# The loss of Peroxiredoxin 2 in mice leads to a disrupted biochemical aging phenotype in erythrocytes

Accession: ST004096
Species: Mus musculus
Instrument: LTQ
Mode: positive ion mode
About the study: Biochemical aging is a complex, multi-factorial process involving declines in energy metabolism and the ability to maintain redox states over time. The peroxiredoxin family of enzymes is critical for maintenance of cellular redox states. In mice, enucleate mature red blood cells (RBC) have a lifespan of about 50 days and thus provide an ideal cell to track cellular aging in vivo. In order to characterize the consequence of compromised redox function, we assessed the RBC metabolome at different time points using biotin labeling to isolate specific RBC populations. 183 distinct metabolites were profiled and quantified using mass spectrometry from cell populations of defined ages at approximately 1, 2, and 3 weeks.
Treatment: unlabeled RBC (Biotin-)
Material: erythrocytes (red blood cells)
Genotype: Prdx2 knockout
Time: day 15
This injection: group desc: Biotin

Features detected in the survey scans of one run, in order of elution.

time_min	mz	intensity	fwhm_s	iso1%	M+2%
0.08	329.2	7.6e3	7	-	-
0.20	329.8	9.1e3	7	-	-
0.24	410.7	1.2e4	5	-	-
0.27	411.7	1.2e4	12	-	-
0.27	411.3	1.6e4	6	-	-
0.33	394.4	5.7e4	6	-	-
0.37	370.4	7.5e3	11	-	-
0.38	411.3	1.2e4	9	-	-
0.51	394.4	4.1e4	3	-	-
0.53	234.1	3.3e4	4	-	-
0.54	167.0	5.2e4	4	-	-
0.54	164.9	5.1e4	4	-	-
0.54	163.0	2.0e4	4	-	-
0.54	179.0	1.7e4	4	-	-
0.54	106.1	1.4e4	4	-	-
0.54	299.2	1.3e4	7	-	-
0.55	166.1	3.4e4	4	-	-
0.55	150.2	3.3e4	4	-	-
0.55	149.0	2.9e4	4	-	-
0.55	139.0	3.7e4	4	-	-
0.55	136.3	1.8e4	6	-	-
0.56	119.0	6.9e4	4	-	-
0.56	136.9	6.8e4	4	-	-
0.56	121.0	3.3e4	4	-	-
0.56	164.1	2.0e4	4	-	-
0.56	138.2	1.9e4	4	-	-
0.56	120.2	1.3e4	4	-	-
0.56	235.1	8.7e3	6	-	-
0.56	113.1	7.5e3	7	-	-
0.57	301.1	7.5e3	2	-	-
0.58	375.3	1.5e4	2	-	-
0.58	356.9	8.5e3	2	-	-
0.59	307.0	1.1e4	3	-	-
0.59	289.0	1.1e4	2	-	-
0.59	388.8	1.0e4	2	-	-
0.59	372.9	1.0e4	3	-	-
0.59	508.7	9.3e3	1	-	-
0.59	446.8	3.5e4	5	15	-
0.59	292.1	1.0e4	2	-	-
0.59	309.1	8.8e3	3	-	-
0.59	346.1	7.5e3	2	-	-
0.60	298.2	5.5e4	6	-	-
0.60	514.7	2.3e4	5	17	-
0.60	223.1	2.2e4	7	-	-
0.60	255.1	1.7e4	6	-	-
0.60	547.6	1.5e4	5	-	-
0.60	239.1	1.5e4	4	-	-
0.60	305.0	1.3e4	3	-	-
0.60	524.7	8.6e3	2	-	-
0.60	556.8	7.6e3	2	-	-
0.61	173.1	3.1e4	12	-	-
0.61	548.6	3.0e4	4	-	-
0.61	145.1	1.8e4	19	-	-
0.61	612.8	9.6e3	1	-	-
0.61	530.6	5.3e4	4	-	-
0.61	245.0	2.8e4	5	-	-
0.61	902.3	1.7e4	3	17	-
0.61	411.8	1.6e4	6	-	-
0.61	362.9	1.3e4	3	-	-
0.61	362.2	1.1e4	2	-	-
0.61	430.7	9.8e3	5	-	-
0.61	952.0	9.4e3	2	-	-
0.61	718.5	9.0e3	4	-	-
0.61	380.8	8.8e3	2	-	-
0.61	257.1	8.0e3	9	-	-
0.62	378.8	4.8e4	5	-	-
0.62	716.5	4.3e4	3	-	-
0.62	834.4	3.3e4	3	-	-
0.62	818.5	2.7e4	5	-	-
0.62	884.4	2.3e4	3	-	-
0.62	616.6	2.1e4	4	-	-
0.62	858.4	1.6e4	2	33	-
0.62	141.2	1.4e4	11	-	-
0.62	802.5	1.2e4	3	-	-
0.62	656.7	1.0e4	2	-	-
0.63	614.6	6.9e4	5	21	-
0.63	598.5	4.2e4	5	27	-
0.63	750.5	3.9e4	4	21	27
0.63	678.5	3.7e4	3	-	-
0.63	868.4	2.9e4	2	-	-
0.63	328.1	2.5e4	4	-	-
0.63	852.5	1.8e4	3	-	-
0.63	934.3	1.8e4	4	-	-
0.63	697.7	1.8e4	3	-	-
0.63	900.5	1.2e4	3	-	-
0.63	870.3	1.0e4	2	-	-
0.63	890.4	8.1e3	3	-	-
0.63	428.6	6.0e4	3	-	-
0.63	596.5	5.4e4	2	24	-
0.63	412.7	4.9e4	3	9	15
0.63	433.2	4.9e4	4	-	-
0.63	528.6	4.6e4	2	42	-
0.63	732.5	4.6e4	3	25	-
0.63	612.5	3.3e4	2	-	-
0.63	666.6	3.1e4	4	-	-
0.63	784.5	3.1e4	3	-	-
0.63	830.3	3.0e4	3	-	-
0.63	700.6	2.5e4	3	62	-
0.63	762.4	2.2e4	2	-	-
0.63	346.3	2.2e4	2	-	-
0.63	376.6	2.2e4	4	-	-
0.63	563.6	1.7e4	4	-	-
0.63	458.7	1.7e4	4	-	-
0.63	444.0	1.7e4	3	-	-
0.63	756.6	1.4e4	2	-	-
0.63	986.3	1.3e4	2	-	-
0.63	824.6	1.3e4	1	-	-
0.63	968.3	1.2e4	2	-	-
0.63	874.6	9.4e3	3	-	-
0.63	843.5	8.9e3	3	-	-
0.63	754.7	8.8e3	2	-	-
0.63	722.5	8.1e3	4	-	-
0.63	892.2	8.1e3	3	-	-
0.63	926.6	7.8e3	2	-	-
0.64	664.5	6.6e4	2	14	-
0.64	512.6	6.3e4	3	22	-
0.64	526.6	6.2e4	3	15	-
0.64	746.4	5.6e4	3	26	-
0.64	295.0	5.6e4	2	15	-
0.64	866.3	5.4e4	3	44	-
0.64	580.5	5.4e4	3	21	-
0.64	648.5	5.0e4	3	19	-
0.64	814.4	4.9e4	2	30	-
0.64	682.5	4.8e4	4	28	-
0.64	800.4	4.3e4	3	-	-
0.64	766.5	4.3e4	4	-	-
0.64	882.4	4.3e4	2	45	-
0.64	328.8	4.1e4	5	-	-
0.64	850.4	4.0e4	3	-	-
0.64	292.9	3.9e4	4	-	-
0.64	444.7	3.4e4	3	11	-
0.64	748.4	3.3e4	3	63	-
0.64	768.4	3.0e4	2	-	-
0.64	610.5	3.0e4	3	-	-
0.64	765.8	2.8e4	2	-	-
0.64	832.4	2.2e4	3	-	-
0.64	734.6	2.0e4	4	-	-
0.64	229.2	1.9e4	4	-	-
0.64	966.2	1.6e4	2	-	-
0.64	650.6	1.5e4	5	-	-
0.64	684.6	1.5e4	2	-	-
0.64	696.5	1.4e4	2	-	-
0.64	526.0	1.4e4	2	-	-
0.64	638.6	1.4e4	3	-	-
0.64	758.4	1.4e4	2	-	-
0.64	706.7	1.4e4	3	-	-
0.64	885.4	1.2e4	3	-	-
0.64	724.4	1.2e4	1	-	-
0.64	836.7	1.1e4	3	63	-
0.64	876.9	9.8e3	3	-	-
0.64	717.6	9.6e3	3	-	-
0.64	801.8	8.9e3	4	-	-
0.64	808.7	8.5e3	3	-	-
0.64	952.4	8.5e3	3	-	-
0.64	542.7	8.3e3	4	-	-
0.65	211.1	7.0e4	3	-	-
0.65	680.4	2.7e4	4	49	-
0.65	155.0	2.6e4	7	-	-
0.65	582.6	2.5e4	5	-	-
0.65	532.6	2.4e4	2	-	-
0.65	806.5	2.1e4	2	-	-
0.65	654.4	2.0e4	2	-	-
0.65	688.5	2.0e4	2	-	-
0.65	620.5	1.9e4	1	48	-
0.65	790.4	1.9e4	1	-	-
0.65	502.7	1.8e4	2	-	-
0.65	639.7	1.8e4	1	-	-
0.65	846.2	1.7e4	3	-	-
0.65	856.7	1.7e4	2	-	-
0.65	705.5	1.7e4	2	-	-
0.65	668.6	1.7e4	3	-	-
0.65	636.4	1.7e4	2	-	-
0.65	672.6	1.7e4	2	67	-
0.65	778.3	1.6e4	2	-	-
0.65	622.5	1.6e4	2	-	-
0.65	626.6	1.5e4	1	-	-
0.65	707.6	1.5e4	3	-	-
0.65	448.8	1.5e4	3	-	-
0.65	604.6	1.5e4	3	-	-
0.65	690.6	1.5e4	3	-	-
0.65	725.6	1.5e4	1	-	-
0.65	572.8	1.5e4	1	-	-
0.65	587.5	1.5e4	2	-	-
0.65	736.1	1.4e4	3	-	-
0.65	566.7	1.4e4	4	-	-
0.65	694.5	1.4e4	4	-	-
0.65	691.5	1.3e4	3	-	-
0.65	935.2	1.3e4	4	85	-
0.65	605.8	1.3e4	3	-	-
0.65	775.5	1.2e4	2	-	-
0.65	586.6	1.2e4	2	-	-
0.65	623.8	1.2e4	3	-	-
0.65	787.4	1.2e4	2	-	-
0.65	819.5	1.2e4	3	57	30
0.65	780.5	1.2e4	3	-	-
0.65	536.7	1.1e4	3	52	-
0.65	544.6	1.1e4	3	-	-
0.65	607.7	1.1e4	2	-	-
0.65	642.7	1.0e4	2	-	-
0.65	602.6	1.0e4	3	-	-
0.65	875.9	9.8e3	3	-	-
0.65	839.4	8.5e3	2	-	-
0.65	592.6	8.5e3	4	-	-
0.65	792.5	8.1e3	2	-	-
0.65	789.6	8.1e3	2	-	-
0.65	904.5	8.0e3	2	-	-
0.65	653.1	7.5e3	2	-	-
0.65	198.2	7.1e4	1	-	-
0.65	213.1	7.0e4	1	-	-
0.65	236.2	6.0e4	1	19	19
0.65	246.2	5.8e4	2	-	-
0.65	418.4	4.9e4	5	-	-
0.65	348.6	3.4e4	2	-	-
0.65	500.7	3.3e4	1	-	-
0.65	432.6	3.1e4	2	-	-
0.65	161.1	2.8e4	1	-	-
0.65	294.4	2.7e4	3	-	-
0.65	484.7	2.6e4	1	-	-
0.65	552.6	2.5e4	2	-	-
0.65	264.9	2.5e4	1	-	-
0.65	655.4	2.0e4	1	-	-
0.65	222.1	2.0e4	1	-	-
0.65	316.8	2.0e4	3	-	-
0.65	296.9	1.9e4	1	-	-
0.65	249.0	1.8e4	1	-	-
0.65	233.0	1.7e4	2	-	-
0.65	533.9	1.6e4	3	-	-
0.65	584.7	1.5e4	1	-	-
0.65	520.3	1.5e4	2	-	-
0.65	561.9	1.5e4	1	-	-
0.65	281.0	1.5e4	3	-	-
0.65	505.8	1.4e4	2	-	-
0.65	589.6	1.4e4	2	-	-
0.65	234.0	1.4e4	2	-	-
0.65	637.7	1.4e4	2	-	-
0.65	600.8	1.3e4	1	59	-
0.65	737.6	1.3e4	3	-	-
0.65	651.4	1.3e4	2	-	-
0.65	272.1	1.3e4	2	-	-
0.65	384.9	1.3e4	1	-	-
0.65	371.9	1.2e4	5	-	-
0.65	619.7	1.2e4	2	-	-
0.65	538.6	1.2e4	1	-	-
0.65	588.5	1.1e4	3	-	-
0.65	617.9	1.1e4	3	50	-
0.65	347.0	1.0e4	5	-	-
0.65	423.9	1.0e4	2	-	-
0.65	483.8	1.0e4	3	-	-
0.65	319.1	1.0e4	3	-	-
0.65	692.6	1.0e4	2	-	-
0.65	660.4	9.5e3	1	-	-
0.65	590.6	9.4e3	1	-	-
0.65	557.5	8.2e3	1	-	-
0.65	448.2	7.8e3	4	-	-
0.65	140.1	7.6e3	10	-	-
0.66	156.1	7.1e4	2	-	-
0.66	121.1	7.0e4	2	-	-
0.66	172.0	6.6e4	1	-	-
0.66	394.4	4.6e4	3	-	-
0.66	143.1	4.0e4	2	-	-
0.66	203.1	3.3e4	5	-	-
0.66	113.0	3.0e4	1	-	-
0.66	166.1	2.8e4	2	-	-
0.66	136.2	2.7e4	1	-	-
0.66	115.2	2.0e4	9	-	-
0.66	174.1	1.9e4	2	-	-
0.66	128.1	1.8e4	2	-	-
0.66	144.1	1.7e4	1	-	-
0.66	178.1	1.6e4	2	-	-
0.66	291.9	1.4e4	2	-	-
0.66	389.8	1.3e4	1	-	-
0.66	330.0	1.2e4	2	-	-
0.66	299.7	1.2e4	1	-	-
0.66	322.0	1.1e4	2	-	-
0.66	419.8	1.1e4	2	-	-
0.66	304.9	9.0e3	3	-	-
0.66	306.0	8.6e3	4	-	-
0.66	408.7	8.2e3	3	-	-
0.66	331.0	8.0e3	5	-	-
0.66	474.8	7.8e3	2	-	-
0.66	404.0	7.7e3	2	-	-
0.66	216.1	2.2e4	2	-	-
0.66	231.1	2.1e4	3	-	-
0.66	232.0	1.9e4	1	-	-
0.66	215.1	1.7e4	2	-	-
0.66	345.9	1.4e4	3	-	-
0.66	241.1	9.4e3	3	-	-
0.66	256.9	9.3e3	3	-	-
0.67	117.0	6.7e4	5	-	-
0.67	225.1	4.3e4	2	-	-
0.67	197.0	4.1e4	3	-	-
0.67	320.9	2.9e4	2	-	-
0.67	228.1	2.7e4	4	-	-
0.67	224.1	2.4e4	2	-	-
0.67	309.1	2.3e4	2	-	-
0.67	307.9	2.2e4	1	-	-
0.67	276.3	1.8e4	2	-	-
0.67	383.2	1.6e4	4	-	-
0.67	263.1	1.2e4	2	-	-
0.67	212.2	1.0e4	4	-	-
0.67	518.9	7.4e3	3	-	-
0.68	120.1	6.8e4	3	-	-
0.68	277.1	5.5e4	1	-	-
0.68	312.9	3.6e4	2	20	-
0.68	306.9	1.4e4	2	-	-
0.68	160.2	1.2e4	2	-	-
0.68	283.1	1.0e4	9	-	-
0.68	268.1	6.0e4	3	-	-
0.68	204.1	5.4e4	4	-	-
0.68	251.1	1.9e4	5	-	-
0.68	221.1	1.7e4	6	-	-
0.68	267.1	1.5e4	4	-	-
0.68	334.9	1.3e4	2	-	-
0.68	384.0	1.1e4	3	-	-
0.68	154.2	9.0e3	3	-	-
0.69	472.7	6.5e4	2	-	-
0.69	338.3	5.6e4	2	-	-
0.69	219.2	3.3e4	3	-	-
0.69	284.3	3.0e4	4	-	-
0.69	373.2	2.3e4	7	-	-
0.69	273.0	1.7e4	8	-	-
0.69	337.3	9.8e3	2	-	-
0.70	220.0	4.3e4	3	-	-
0.70	371.0	2.6e4	8	-	-
0.70	355.1	2.3e4	4	-	-
0.70	235.2	8.2e3	2	-	-
0.70	121.1	3.5e4	2	-	-
0.70	187.2	3.1e4	5	-	-
0.70	248.1	2.9e4	2	-	-
0.70	200.3	1.7e4	4	-	-
0.70	382.6	7.8e3	2	-	-
0.71	346.0	2.1e4	2	-	-
0.71	271.0	1.2e4	4	-	-
0.71	247.3	1.0e4	3	-	-
0.72	159.1	3.4e4	3	-	-
0.72	130.3	2.1e4	7	-	-
0.72	257.0	8.4e3	2	-	-
0.72	300.1	8.3e3	3	-	-
0.72	447.0	1.2e4	3	-	-
0.74	138.1	6.2e4	2	-	-
0.74	453.9	1.6e4	3	-	-
0.74	374.1	6.3e4	3	27	12
0.74	454.9	3.3e4	3	20	-
0.74	323.1	2.6e4	3	-	-
0.74	272.1	1.7e4	4	-	-
0.74	191.1	1.0e4	3	-	-
0.74	489.2	8.7e3	4	-	-
0.74	472.0	7.6e3	3	-	-
0.75	379.2	1.5e4	3	-	-
0.76	162.1	7.1e4	2	-	-
0.76	310.1	5.2e4	4	17	-
0.76	336.9	1.0e4	5	-	-
0.76	303.0	9.1e3	2	26	-
0.76	271.1	8.7e3	26	-	-
0.76	347.2	7.7e3	5	-	-
0.77	509.9	1.4e4	3	37	-
0.77	244.2	1.9e4	2	-	-
0.78	190.2	1.2e4	3	-	-
0.79	394.4	6.2e4	3	-	-
0.79	369.3	4.8e4	7	36	-
0.79	345.0	1.1e4	3	-	-
0.79	344.3	1.0e4	2	-	-
0.79	274.2	7.6e3	5	-	-
0.79	144.1	4.5e4	3	-	-
0.79	268.1	1.7e4	3	-	-
0.79	686.1	1.1e4	2	-	-
0.79	411.1	1.0e4	4	-	-
0.79	684.1	8.6e3	2	54	-
0.80	252.1	1.1e4	3	-	-
0.81	296.2	8.5e3	4	-	-
0.82	246.1	4.1e4	4	22	-
0.82	346.0	8.9e3	4	-	-
0.83	175.1	2.8e4	3	-	-
0.83	306.1	9.1e3	4	-	-
0.84	335.1	4.4e4	3	-	-
0.84	430.9	4.3e4	3	14	-
0.84	330.0	1.5e4	5	-	-
0.84	269.0	2.8e4	3	22	-
0.84	308.9	2.0e4	4	-	-
0.84	176.1	8.8e3	5	-	-
0.85	292.0	2.6e4	3	28	-
0.85	314.1	1.1e4	3	-	-
0.88	198.1	5.1e4	3	-	-
0.88	177.1	9.0e3	3	-	-
0.88	301.1	8.7e3	3	-	-
0.88	336.1	1.5e4	4	-	-
0.90	278.1	3.6e4	3	-	-
0.90	411.4	1.1e4	6	-	-
0.90	245.1	2.2e4	3	-	-
0.90	445.0	9.5e3	22	-	-
0.92	248.1	4.1e4	2	-	-
0.93	249.2	2.8e4	3	20	-
0.96	277.1	1.4e4	3	-	-
0.96	244.1	3.5e4	2	-	-
0.96	231.1	3.2e4	2	-	-
0.96	146.1	1.4e4	3	-	-
0.97	428.0	6.4e4	9	17	6
0.97	526.9	4.1e4	10	-	-
0.97	216.2	1.1e4	4	-	-
0.97	511.8	9.0e3	2	48	-
